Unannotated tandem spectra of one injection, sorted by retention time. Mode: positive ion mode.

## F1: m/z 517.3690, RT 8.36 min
#mass|I(rel)
517.3696|1000
516.3250|44

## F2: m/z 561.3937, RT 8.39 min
#mass|I(rel)
561.3958|1000
133.0864|44

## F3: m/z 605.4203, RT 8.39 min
#mass|I(rel)
605.4209|1000
604.3708|32

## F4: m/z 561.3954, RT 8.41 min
#mass|I(rel)
561.3961|1000

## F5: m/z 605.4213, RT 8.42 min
#mass|I(rel)
605.4230|1000
375.1908|43

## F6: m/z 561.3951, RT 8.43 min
#mass|I(rel)
561.3970|1000
144.0744|32

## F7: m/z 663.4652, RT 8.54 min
#mass|I(rel)
663.4647|1000
660.4404|9

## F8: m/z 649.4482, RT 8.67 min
#mass|I(rel)
649.4493|1000

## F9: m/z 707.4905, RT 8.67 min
#mass|I(rel)
707.4886|1000

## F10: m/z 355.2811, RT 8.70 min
#mass|I(rel)
355.2818|1000
353.3525|389
309.3279|29

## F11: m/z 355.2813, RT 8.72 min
#mass|I(rel)
355.2819|1000
353.3524|183
296.3352|26

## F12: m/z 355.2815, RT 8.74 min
#mass|I(rel)
355.2803|1000
353.3500|110
324.3239|28
310.3095|20

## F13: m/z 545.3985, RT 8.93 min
#mass|I(rel)
545.3982|1000
215.1277|138
283.2604|119
284.2625|62
543.3782|59
543.4408|40

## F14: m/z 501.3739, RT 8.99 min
#mass|I(rel)
501.3762|1000
498.3606|35
443.3353|28

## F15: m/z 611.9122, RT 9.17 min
#mass|I(rel)
133.0854|1000
177.1114|995
144.0783|570
289.1620|490
134.0926|423
221.1390|358
166.0891|303
287.1508|291
241.2409|264
188.1009|255
333.1861|255

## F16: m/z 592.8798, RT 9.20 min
#mass|I(rel)
592.8793|1000
177.1121|106
289.1555|57
589.4177|56
333.1870|52
590.4179|50
133.0846|45
590.3657|39
377.2173|33
385.2471|33

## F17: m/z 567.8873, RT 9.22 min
#mass|I(rel)
133.0863|1000
177.1096|517
333.1882|384
144.0763|288
221.1334|246
166.0905|228
377.2151|202
188.1012|167
155.0962|153
178.1182|140
419.2227|140
334.1911|133

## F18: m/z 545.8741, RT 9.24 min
#mass|I(rel)
133.0849|1000
144.0758|720
177.1128|720
289.1611|365
333.1877|319
419.2194|289
166.0902|256
377.2154|243
124.0758|187
525.2864|160
188.1033|145
221.1382|143
421.2509|128
102.0664|127
385.2460|124
178.1158|119

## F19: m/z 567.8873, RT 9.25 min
#mass|I(rel)
133.0851|1000
177.1116|800
166.0903|646
144.0773|602
333.1858|519
188.0994|431
221.1381|417
377.2128|345
457.3170|310
331.1731|292
399.2718|250

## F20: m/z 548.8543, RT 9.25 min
#mass|I(rel)
548.8524|1000
133.0871|102
333.1982|83
144.0761|67
377.2134|59
166.0896|59
443.3116|46
287.1447|45
188.1037|42
546.3989|41
413.2836|40
375.1967|40
463.2346|39
378.2229|39
546.3641|39
177.1118|38

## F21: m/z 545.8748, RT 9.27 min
#mass|I(rel)
133.0868|1000
177.1121|920
333.1893|814
377.2089|578
144.0746|567
166.0905|468
221.1377|430
289.1624|399
419.2219|256
134.0901|238
378.2246|223
197.2278|215
102.0680|213
210.1152|213
124.0839|195
427.3116|184
131.0689|177

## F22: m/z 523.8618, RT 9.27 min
#mass|I(rel)
133.0859|1000
144.0761|740
177.1117|645
333.1878|466
166.0893|427
221.1381|424
377.2172|421
375.1973|338
463.2449|323
421.2460|253
289.1586|228
102.0671|204
413.2855|167
283.1725|162
124.0781|156
134.0905|155

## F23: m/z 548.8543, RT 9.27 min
#mass|I(rel)
548.8549|1000
133.0818|170
177.1121|144
144.0756|110
546.3951|68
419.2181|63
507.2728|49

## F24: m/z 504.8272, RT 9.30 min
#mass|I(rel)
504.8269|1000
502.3830|162
133.0866|128
144.0752|96
177.1138|88
115.9658|82
289.1576|72
377.2140|71
155.9962|69
333.1870|67
166.0864|66
501.3698|59

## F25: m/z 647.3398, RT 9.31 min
#mass|I(rel)
647.3394|1000
647.4681|117

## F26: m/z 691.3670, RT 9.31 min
#mass|I(rel)
691.3647|1000
571.4141|53

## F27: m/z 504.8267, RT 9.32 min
#mass|I(rel)
504.8253|1000
177.1115|167
133.0842|111
333.1927|91
502.3715|82
166.0908|82
377.2060|79
144.0786|78
289.1638|64
115.9644|56
419.2246|52

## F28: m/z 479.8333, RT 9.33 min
#mass|I(rel)
177.1109|1000
133.0856|875
333.1902|575
377.2179|557
144.0760|443
289.1628|420
419.2226|406
375.2005|326
429.2823|305
166.0857|302
221.1378|247

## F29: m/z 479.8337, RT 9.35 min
#mass|I(rel)
177.1101|1000
133.0851|875
333.1882|712
144.0768|604
166.0893|578
377.2127|476
419.2269|437
378.2152|369
289.1612|356
221.1373|303
188.0985|264
421.2397|249
331.1724|224
375.1948|221
217.1039|165
443.2788|155
287.1457|145

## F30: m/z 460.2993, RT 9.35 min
#mass|I(rel)
460.2973|1000
133.0845|93
166.0880|59
144.0786|53
177.1117|50
457.3458|49
437.2338|46

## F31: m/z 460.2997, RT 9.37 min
#mass|I(rel)
460.2986|1000
144.0765|83
458.3573|79
166.0889|69
437.2371|61
133.0860|60
457.3524|58
333.1870|48
177.1115|46
221.1348|40
457.7942|36
427.3015|36
378.2193|35
419.2267|35

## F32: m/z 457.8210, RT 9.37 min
#mass|I(rel)
177.1128|1000
144.0779|747
377.2131|607
333.1851|514
437.2323|393
133.0849|335
455.3403|332
166.0870|299

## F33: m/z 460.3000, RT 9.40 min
#mass|I(rel)
460.2987|1000
333.1912|217
144.0773|146
457.7952|104
377.2168|96
458.3581|89

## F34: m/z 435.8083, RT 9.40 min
#mass|I(rel)
377.2129|1000
177.1098|775
133.0846|759
144.0748|703

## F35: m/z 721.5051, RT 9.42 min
#mass|I(rel)
721.5037|1000

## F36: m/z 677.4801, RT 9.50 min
#mass|I(rel)
677.4817|1000
283.2654|15

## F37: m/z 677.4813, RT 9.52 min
#mass|I(rel)
677.4817|1000
677.2634|5
677.3744|5

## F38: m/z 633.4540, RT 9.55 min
#mass|I(rel)
633.4546|1000
632.5626|5
633.2197|5

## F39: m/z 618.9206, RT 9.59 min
#mass|I(rel)
133.0850|1000
177.1099|645
144.0784|599
178.1189|534
617.4164|477
210.1180|435
613.3264|405

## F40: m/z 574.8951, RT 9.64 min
#mass|I(rel)
133.0853|1000
166.0892|563
188.0989|516
333.1907|516
144.0736|481
177.1114|443
215.1302|350

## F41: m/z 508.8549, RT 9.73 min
#mass|I(rel)
133.0858|1000
177.1118|484
144.0776|422
481.2637|361
377.2114|353
289.1604|326
333.1860|324
166.0915|258
507.2857|254
375.1996|248

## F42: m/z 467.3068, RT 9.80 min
#mass|I(rel)
467.3054|1000
289.1523|72

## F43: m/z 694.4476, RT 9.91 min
#mass|I(rel)
691.4935|1000
694.4466|727
692.4961|597
177.1089|59
188.1026|58
133.0856|52
333.1845|50
166.0893|43
144.0764|40
221.1379|38

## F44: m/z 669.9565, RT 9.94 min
#mass|I(rel)
144.0745|1000
133.0845|874
177.1113|693
166.0893|632
333.1846|483
188.0961|364
377.2095|350
427.2920|312
375.1970|307
232.1264|278
210.1135|250

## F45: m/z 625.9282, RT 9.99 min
#mass|I(rel)
133.0865|1000
166.0925|573
177.1119|548
144.0747|452
333.1863|448
221.1376|378
377.2115|354
210.1152|339
419.2265|329
188.1037|299
102.0680|254
413.2915|217

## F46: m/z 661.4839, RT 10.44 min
#mass|I(rel)
661.4838|1000
177.1140|22

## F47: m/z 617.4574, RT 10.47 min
#mass|I(rel)
617.4575|1000

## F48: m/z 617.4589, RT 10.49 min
#mass|I(rel)
617.4591|1000

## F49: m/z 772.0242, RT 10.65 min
#mass|I(rel)
133.0855|1000
144.0752|485
177.1117|449
166.0877|417
188.1027|397
377.2179|253
333.1849|248
254.1422|214
421.2494|192
210.1150|179
102.0658|177
375.2079|160
265.1619|156

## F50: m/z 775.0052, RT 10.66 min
#mass|I(rel)
775.0045|1000
166.0887|131
144.0768|107
133.0863|84
188.1014|77
177.1147|60
375.2001|58
377.2134|53
333.1796|51
210.1156|46
746.4209|40
443.2942|39

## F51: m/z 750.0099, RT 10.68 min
#mass|I(rel)
133.0851|1000
166.0897|885
177.1120|857
144.0748|778
188.1008|576
221.1368|296
421.2408|273
377.2111|264
210.1168|255
457.3178|222
102.0696|209
333.1880|188
117.0935|187
385.3611|179
155.0953|165
265.1585|158
419.2243|149
375.1982|130

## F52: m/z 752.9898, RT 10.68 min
#mass|I(rel)
752.9887|1000
133.0848|87
177.1116|80
166.0897|65
377.2123|60
188.1018|59
144.0764|58
221.1390|57
333.1885|42
331.1704|39
750.0126|29
232.1277|29
289.1595|25
419.2179|25
507.2756|24
421.2360|23
210.1164|23

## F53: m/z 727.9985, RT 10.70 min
#mass|I(rel)
133.0852|1000
177.1120|991
421.2441|533
144.0774|527
188.1017|480
377.2128|432
166.0890|377
221.1386|316
124.0785|315
265.1605|200
728.0059|189
333.1885|186
178.1143|181
155.0966|163
341.3422|150
102.0647|139
253.2863|132
135.1006|128

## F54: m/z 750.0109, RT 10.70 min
#mass|I(rel)
166.0902|1000
133.0857|921
177.1109|824
144.0776|649
188.1029|458
377.2113|453
179.1006|349
221.1367|311
232.1268|288
595.3318|275

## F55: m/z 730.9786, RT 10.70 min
#mass|I(rel)
730.9767|1000
166.0878|107
133.0852|80
177.1135|70
144.0749|66
333.1870|64
377.2116|53
210.1133|46
188.1039|41
254.1414|30
639.3441|29
221.1378|25
276.1522|24
421.2360|23
441.3227|22
514.3777|22

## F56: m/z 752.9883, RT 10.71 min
#mass|I(rel)
752.9836|1000
144.0733|130
177.1141|102
166.0886|94
133.0863|56
188.1015|54

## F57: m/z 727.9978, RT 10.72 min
#mass|I(rel)
133.0864|1000
166.0889|827
144.0753|619
177.1119|519
188.1017|442
333.1869|293
221.1381|282
265.1621|258
377.2139|253
117.0911|231
124.0815|216
421.2386|197
175.0946|177
422.2469|170
485.3543|162
701.3925|162
155.0983|151
341.3415|149

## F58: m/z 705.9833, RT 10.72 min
#mass|I(rel)
133.0852|1000
177.1109|947
144.0767|644
188.1028|429
166.0878|330
377.2073|291
221.1366|279
232.1293|242
421.2404|235
333.1860|209
378.2167|198
485.3362|183
463.2499|175
102.0675|165
701.3876|165
289.1609|163
210.1165|161
159.0988|141

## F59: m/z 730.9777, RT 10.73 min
#mass|I(rel)
730.9781|1000
166.0894|95
133.0845|53
210.1145|49
421.2401|49
144.0788|44
377.2143|42
177.1132|42
333.1864|39
117.0928|37

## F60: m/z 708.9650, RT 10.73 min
#mass|I(rel)
708.9641|1000
133.0859|93
177.1102|77
144.0765|60
166.0869|55
377.2108|40
188.1009|40
701.3972|33
333.1881|25
287.1458|25
421.2457|24
289.1612|22
314.2404|21
232.1280|21
463.2431|20
334.1957|19
221.1380|17
375.1915|17

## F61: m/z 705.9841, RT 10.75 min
#mass|I(rel)
133.0858|1000
177.1110|956
144.0764|515
166.0896|498
188.1019|295
421.2358|210
377.2126|185
333.1877|175
221.1364|162
465.2622|151
501.3337|134
469.3469|128
701.3863|126
102.0674|125
232.1269|123
529.3785|112
175.0913|110
378.2103|109

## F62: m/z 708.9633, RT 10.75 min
#mass|I(rel)
708.9644|1000
133.0846|85
166.0887|84
144.0761|83
177.1113|69
421.2398|47
377.2111|40
333.1852|32
188.1021|30
289.1646|29
657.3641|24
378.2159|21
705.9956|20
331.1705|20
254.1446|20
210.1172|19
701.3888|19
336.2577|18

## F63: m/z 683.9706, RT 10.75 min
#mass|I(rel)
144.0758|1000
177.1114|966
133.0867|899
188.1008|721
166.0873|666
221.1367|399
210.1145|384
377.2116|380
232.1296|355
421.2373|316
485.3456|273
333.1873|256
507.2693|256
499.3502|222
155.0963|211
419.2266|209
657.3722|193
471.3164|192

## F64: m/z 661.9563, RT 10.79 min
#mass|I(rel)
133.0846|1000
177.1115|860
144.0762|612
188.1011|290
117.0908|288
221.1401|278
421.2377|275
166.0878|272
377.2156|268
657.3598|200
419.2223|183
265.1626|175
513.3680|174
333.1857|165
102.0671|141
331.1693|139
155.0994|138
289.1635|136

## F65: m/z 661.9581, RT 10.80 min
#mass|I(rel)
133.0860|1000
177.1112|868
144.0759|783
166.0892|488
377.2143|420
188.1033|363
210.1158|295
221.1373|292
333.1868|266
421.2440|224
124.0797|178
419.2253|171
232.1277|170
659.4639|154
499.3574|146
463.2516|144
155.1007|142
265.1621|132

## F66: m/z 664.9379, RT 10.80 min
#mass|I(rel)
664.9365|1000
133.0848|79
177.1117|65
144.0763|60
166.0875|58
377.2137|48
188.1036|33
221.1384|29
333.1889|22
613.3301|19
265.1649|18
421.2380|18
455.3315|18
422.2472|14
657.3625|13
210.1127|12
441.3181|12
507.2704|12

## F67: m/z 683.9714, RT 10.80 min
#mass|I(rel)
133.0862|1000
144.0769|655
177.1125|543
210.1161|360
166.0881|334
314.2337|315
377.2160|304
221.1375|286
188.1023|280
514.3745|239
455.3196|236
333.1849|226
169.1972|213
421.2443|213

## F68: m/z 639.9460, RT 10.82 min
#mass|I(rel)
133.0863|1000
177.1121|690
166.0891|588
144.0764|570
188.1029|515
221.1368|329
377.2145|324
333.1867|312
485.3485|192
421.2415|182
199.1227|167
222.1410|147
422.2459|140
375.1930|136
124.0793|135
210.1170|131
289.1624|129
117.0923|126

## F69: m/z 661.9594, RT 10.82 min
#mass|I(rel)
133.0849|1000
177.1115|667
144.0759|501
166.0886|402
659.4713|370
188.1017|369
221.1346|248
377.2145|195
419.2292|169
333.1848|167
421.2433|165
155.0933|142
124.0785|138
657.3642|122
210.1128|121
175.0962|114
199.1290|114
102.0674|113

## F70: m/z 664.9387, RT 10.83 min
#mass|I(rel)
664.9373|1000
133.0856|98
144.0768|92
166.0893|67
377.2079|60
177.1104|52
210.1210|28
657.3771|28
333.1858|25
134.0892|24
188.0994|23

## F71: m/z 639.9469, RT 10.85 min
#mass|I(rel)
177.1114|1000
133.0856|834
144.0762|807
333.1861|524
166.0890|376
221.1376|350
377.2133|336
188.1012|220
210.1173|214
421.2423|212
613.3497|179
499.3565|176
155.0974|171
419.2225|161
117.0926|123
175.0933|121
378.2178|117
102.0681|115

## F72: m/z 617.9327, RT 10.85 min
#mass|I(rel)
177.1122|1000
615.4406|911
133.0857|859
144.0755|812
166.0898|569
377.2141|480
210.1165|464
221.1375|446
188.1021|415
613.3384|373
421.2403|354
309.1902|285
289.1640|271
333.1884|230
117.0897|221
465.2613|218
569.3083|207
375.1987|185

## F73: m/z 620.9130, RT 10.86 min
#mass|I(rel)
620.9122|1000
144.0766|99
133.0875|84
177.1128|69
377.2122|67
333.1902|33
210.1181|31
188.1060|26
613.3240|25
166.0876|23
221.1390|23
254.1451|19
421.2406|19
469.3574|19
378.2182|19
117.0929|18
513.3753|17
124.0814|17

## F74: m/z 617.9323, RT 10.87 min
#mass|I(rel)
177.1108|1000
133.0861|921
144.0756|625
221.1370|505
166.0898|458
333.1870|394
188.1002|352
615.4435|341
421.2396|321
377.2151|286
613.3397|267
102.0711|224
289.1591|197
232.1259|188
178.1151|186
331.1696|181
117.0922|152
210.1114|150

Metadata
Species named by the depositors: Homo sapiens
Acquired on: maXis
Preparation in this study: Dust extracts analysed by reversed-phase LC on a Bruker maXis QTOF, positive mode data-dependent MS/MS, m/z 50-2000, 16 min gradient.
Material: child mattress dust
Health: asthma
Title: Mattress Dust
Repository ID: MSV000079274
